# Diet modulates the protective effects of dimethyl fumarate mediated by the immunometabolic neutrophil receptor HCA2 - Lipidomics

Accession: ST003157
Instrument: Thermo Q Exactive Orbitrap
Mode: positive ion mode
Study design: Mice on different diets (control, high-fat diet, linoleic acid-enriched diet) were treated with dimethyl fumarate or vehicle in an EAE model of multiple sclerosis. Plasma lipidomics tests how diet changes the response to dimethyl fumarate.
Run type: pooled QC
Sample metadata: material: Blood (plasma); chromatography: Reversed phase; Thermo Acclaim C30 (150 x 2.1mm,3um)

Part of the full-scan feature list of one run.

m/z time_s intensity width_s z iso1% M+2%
774.5399 872 4.2e5 13 1 40 -
1030.6841 872 3.4e5 18 1 82 -
313.2730 872 3.0e5 12 - - -
622.6120 872 2.3e5 10 - - -
1503.9545 872 2.1e5 10 - - -
667.5263 874 2.0e6 11 1 44 11
1212.0335 874 7.9e5 9 1 83 -
662.5713 874 5.0e5 13 1 53 -
1173.9973 874 4.0e5 9 1 105 -
685.4980 874 3.1e5 13 1 49 -
627.5336 874 2.7e5 13 - - -
842.5252 874 1.7e5 13 - - -
806.6047 877 6.5e6 13 1 56 -
828.5869 877 1.6e6 13 1 48 13
1163.9758 877 1.5e6 11 1 78 32
1238.0491 877 1.0e6 8 1 120 -
339.2886 877 9.6e5 16 1 28 -
850.5706 877 9.2e5 13 1 66 15
659.5000 877 7.9e5 11 1 38 -
665.5858 877 7.7e5 13 1 58 -
617.5841 877 5.0e5 19 1 48 -
719.5570 877 4.4e5 11 1 44 -
918.5566 877 4.2e5 13 1 62 -
994.7150 877 3.3e5 11 1 62 -
972.7337 877 3.2e5 8 1 81 -
986.5458 877 2.9e5 11 1 62 -
838.5909 877 2.7e5 16 - - -
621.5450 877 2.6e5 11 - - -
1054.5338 877 1.9e5 8 - - -
809.6178 877 1.8e5 8 - - -
816.6089 877 1.6e5 8 1 60 -
1254.0429 879 8.6e6 11 1 84 35
603.5338 879 6.5e6 14 1 44 10
850.6664 879 6.3e6 25 1 51 14
411.3459 879 5.6e6 11 1 28 -
638.5707 879 4.7e6 14 1 45 12
439.3772 879 4.5e6 11 1 35 -
1228.0278 879 4.4e6 9 1 77 33
656.5811 879 7.1e5 9 1 39 -
1264.0638 879 6.8e5 9 1 91 -
794.6417 879 6.3e5 42 - - -
711.5137 879 3.9e5 8 1 39 -
702.4955 879 2.6e5 9 - - -
1279.0444 879 2.5e5 9 - - -
864.6082 879 1.7e5 18 1 60 -
649.4789 881 6.6e6 11 1 40 12
1260.9985 881 6.8e5 12 1 44 -
670.5727 881 5.2e5 9 - - -
669.5763 881 4.9e5 9 - - -
774.6359 883 8.3e6 21 1 48 13
802.5724 883 1.4e6 12 1 61 -
796.6177 883 1.4e6 19 1 52 -
872.6486 883 1.3e6 17 1 53 -
824.5532 883 9.4e5 12 - - -
770.6029 883 4.7e5 36 - - -
780.5887 886 8.5e6 12 1 50 -
846.6320 886 4.4e6 20 1 68 -
971.6398 886 3.2e6 23 1 62 17
1456.2005 886 2.4e6 11 1 118 51
798.6361 886 2.0e6 15 - - -
828.6430 886 2.0e6 18 1 57 17
1039.6273 886 1.7e6 23 - - -
893.6228 886 1.3e6 20 1 63 40
917.6678 886 1.2e6 18 1 66 -
1107.6150 886 1.1e6 23 - - -
1595.2742 886 9.1e5 11 - - -
921.6466 886 7.4e5 18 - - -
1634.3235 886 5.1e5 11 1 116 -
854.6595 886 4.5e5 31 - - -
916.6778 886 3.8e5 18 - - -
914.6193 886 3.8e5 20 - - -
820.6181 886 3.0e5 8 - - -
1242.0027 889 6.6e6 14 2 152 -
1716.3274 889 3.6e6 14 1 104 54
851.6368 889 3.3e6 18 1 59 23
1275.9965 889 3.3e6 14 2 164 -
1446.1799 889 2.8e6 11 1 109 53
1649.8449 889 2.3e6 9 - - -
1660.3129 889 1.4e6 11 1 61 -
1309.9902 889 1.3e6 14 2 148 -
795.6734 889 1.3e6 14 1 51 -
1637.3290 889 1.1e6 14 - - -
1343.9869 889 7.8e5 14 2 170 -
869.6569 889 7.2e5 14 2 100 -
872.7309 889 7.1e5 18 - - -
815.7686 889 6.9e5 14 - - -
1378.4821 889 6.3e5 20 2 92 -
1141.4248 889 5.8e5 11 2 86 -
1272.9861 889 5.1e5 15 - - -
1678.3195 889 4.9e5 9 - - -
1305.9778 889 4.6e5 14 - - -
937.6469 889 4.3e5 14 2 96 -
1029.5984 889 3.3e5 26 - - -
972.1418 889 2.9e5 14 - - -
965.6227 889 2.5e5 18 - - -
718.6085 889 2.5e5 23 - - -
734.5661 889 2.3e5 22 - - -
1506.8990 891 8.3e6 15 1 81 45
876.6819 891 4.8e6 18 1 51 14
813.7643 891 4.5e6 14 - - -
